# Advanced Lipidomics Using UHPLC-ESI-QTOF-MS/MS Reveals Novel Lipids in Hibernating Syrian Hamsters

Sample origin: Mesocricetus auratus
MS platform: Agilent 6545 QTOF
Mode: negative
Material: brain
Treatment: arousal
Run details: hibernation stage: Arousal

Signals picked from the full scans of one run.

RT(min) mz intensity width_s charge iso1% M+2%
3.42 440.285 8.4e2 4 - - -
3.43 434.327 3.4e3 3 1 32 -
3.43 169.984 8.5e2 36 - - -
3.43 463.303 1.4e3 4 1 39 -
3.43 469.020 1.0e3 3 - - -
3.43 490.302 8.3e2 10 1 49 -
3.44 365.266 1.2e3 3 - - -
3.44 316.263 8.7e2 4 - - -
3.44 519.273 8.2e2 3 - - -
3.45 664.380 3.8e3 4 1 34 -
3.45 1006.008 1.2e3 11 - - -
3.45 828.385 1.0e3 3 1 38 -
3.46 319.263 2.0e3 3 1 22 -
3.46 746.384 2.0e3 4 1 35 -
3.46 158.938 9.9e2 6 - - -
3.47 396.218 2.1e3 3 1 26 -
3.47 469.026 1.3e3 15 - - -
3.48 506.325 1.3e3 3 1 31 -
3.48 480.322 1.2e3 3 - - -
3.48 450.298 7.7e2 3 - - -
3.51 297.279 1.2e3 9 - - -
3.52 471.276 1.3e3 7 - - -
3.52 424.273 1.3e3 6 - - -
3.52 239.067 9.1e2 24 - - -
3.53 511.349 3.6e3 31 - - -
3.53 666.296 1.5e3 4 - - -
3.53 351.251 1.0e3 4 - - -
3.53 459.237 9.6e2 5 - - -
3.53 463.283 9.4e2 4 - - -
3.53 748.300 8.8e2 5 - - -
3.53 611.525 7.2e2 3 - - -
3.53 413.234 5.0e3 4 1 23 7
3.53 291.199 4.8e3 4 1 24 -
3.53 599.525 4.4e3 3 1 35 -
3.53 395.278 4.3e3 4 - - -
3.53 613.540 4.2e3 5 1 43 12
3.53 427.306 3.7e3 5 1 27 -
3.53 391.232 3.2e3 4 1 35 -
3.53 376.274 3.0e3 3 - - -
3.53 422.274 2.5e3 5 - - -
3.53 293.176 2.4e3 5 1 26 -
3.53 441.278 2.1e3 5 - - -
3.53 667.532 2.1e3 3 1 66 -
3.53 808.321 2.0e3 4 1 34 -
3.53 396.280 1.9e3 4 - - -
3.53 707.545 1.4e3 3 1 52 -
3.53 312.172 1.3e3 7 - - -
3.53 449.257 1.2e3 4 - - -
3.53 659.545 1.1e3 3 1 40 -
3.53 394.281 9.4e2 4 - - -
3.53 890.324 9.0e2 3 1 35 -
3.53 507.353 8.6e2 9 - - -
3.53 329.268 7.6e2 3 - - -
3.54 305.215 5.2e3 4 1 17 -
3.54 397.274 5.2e3 3 - - -
3.54 377.268 3.7e3 5 1 27 -
3.54 726.318 3.3e3 4 1 33 11
3.54 409.242 2.9e3 5 1 34 44
3.54 374.275 2.0e3 5 - - -
3.54 319.230 2.0e3 4 - - -
3.54 588.306 1.4e3 4 1 31 -
3.54 502.290 1.0e3 4 - - -
3.54 355.265 1.0e3 5 - - -
3.54 830.301 8.1e2 3 - - -
3.54 670.309 7.4e2 4 - - -
3.54 983.606 7.3e2 3 - - -
3.54 961.625 7.2e2 3 1 43 -
3.55 257.239 3.4e3 7 - - -
3.55 608.392 2.9e3 4 1 32 -
3.55 468.281 1.4e3 11 - - -
3.55 440.285 9.9e2 6 - - -
3.55 421.278 9.7e2 4 - - -
3.55 682.271 8.0e2 3 - - -
3.56 471.334 1.9e3 43 - - -
3.56 265.147 1.3e3 7 - - -
3.56 355.283 7.4e2 10 - - -
3.57 435.288 2.7e3 3 1 26 -
3.58 439.306 1.2e3 3 - - -
3.58 341.268 9.4e2 13 - - -
3.58 556.340 8.8e2 3 1 36 -
3.58 174.953 7.3e2 39 - - -
3.59 309.270 3.5e3 8 - - -
3.60 373.308 1.4e3 4 - - -
3.63 469.028 1.4e3 2 - - -
3.63 397.295 1.2e3 3 - - -
3.63 670.330 1.1e3 3 1 28 -
3.64 588.328 1.3e3 3 1 38 -
3.68 375.291 1.2e3 4 - - -
3.69 188.959 1.2e3 26 - - -
3.69 120.039 1.1e3 72 - - -
3.69 403.305 8.6e2 5 1 42 -
3.70 223.020 1.2e3 24 - - -
3.70 391.261 9.0e2 4 - - -
3.72 242.175 1.2e3 5 - - -
3.73 170.969 7.3e2 38 - - -
3.73 396.217 3.9e3 4 1 27 -
3.74 223.027 3.8e3 3 - - -
3.74 313.078 2.3e3 3 1 28 25
3.74 239.061 1.9e3 3 1 24 -
3.74 165.040 1.4e3 3 - - -
